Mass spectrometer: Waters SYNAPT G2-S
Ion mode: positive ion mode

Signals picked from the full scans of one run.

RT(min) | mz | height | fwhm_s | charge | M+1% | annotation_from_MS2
7.19 | 472.302 | 2.0e4 | 24 | - | - |
7.19 | 382.258 | 4.6e3 | 20 | - | - |
7.27 | 342.263 | 2.2e4 | 15 | 1 | 23 |
7.27 | 380.276 | 1.8e4 | 20 | - | - |
7.27 | 591.312 | 1.5e4 | 12 | - | - |
7.27 | 446.288 | 6.5e3 | 25 | - | - |
7.33 | 513.266 | 1.3e4 | 17 | - | - |
7.33 | 355.263 | 7.6e3 | 24 | - | - |
7.33 | 635.374 | 3.5e3 | 12 | 1 | 37 |
7.33 | 279.232 | 3.3e3 | 20 | - | - |
7.33 | 387.251 | 2.9e3 | 32 | - | - |
7.39 | 383.330 | 3.4e3 | 15 | - | - |
7.39 | 370.204 | 2.9e3 | 24 | - | - |
7.47 | 416.315 | 3.1e4 | 17 | - | - |
7.47 | 368.278 | 1.2e4 | 24 | - | - |
7.67 | 357.278 | 1.8e5 | 17 | - | - |
7.67 | 209.117 | 1.2e5 | 20 | - | - | C12H17O3+
7.67 | 415.280 | 1.9e4 | 28 | - | - |
7.67 | 335.219 | 4.6e3 | 17 | - | - |
7.75 | 413.265 | 9.0e3 | 15 | 1 | 26 |
7.75 | 355.263 | 5.7e3 | 12 | - | - |
7.86 | 316.320 | 2.4e4 | 15 | - | - |
8.00 | 337.234 | 5.0e3 | 16 | 1 | 19 |
8.08 | 307.188 | 5.6e3 | 16 | - | - |
8.13 | 357.278 | 2.8e4 | 16 | - | - |
8.21 | 335.219 | 1.9e4 | 20 | - | - |
8.21 | 359.240 | 1.2e4 | 12 | 1 | 18 |
8.27 | 332.330 | 6.8e3 | 17 | 1 | 28 |
8.41 | 768.444 | 2.2e4 | 28 | 2 | 69 |
8.41 | 724.418 | 2.1e4 | 17 | 2 | 79 |
8.41 | 746.431 | 2.1e4 | 17 | 2 | 82 |
8.41 | 790.456 | 1.7e4 | 17 | 2 | 84 |
8.41 | 702.907 | 1.5e4 | 17 | 2 | 43 |
8.41 | 812.471 | 1.3e4 | 12 | - | - |
8.41 | 563.986 | 9.0e3 | 12 | 3 | 70 |
8.41 | 834.483 | 7.7e3 | 12 | 2 | 97 |
8.41 | 549.310 | 7.0e3 | 17 | 3 | 88 |
8.41 | 754.417 | 6.9e3 | 17 | - | - |
8.41 | 578.660 | 6.1e3 | 12 | - | - |
8.41 | 710.392 | 6.0e3 | 17 | 2 | 71 |
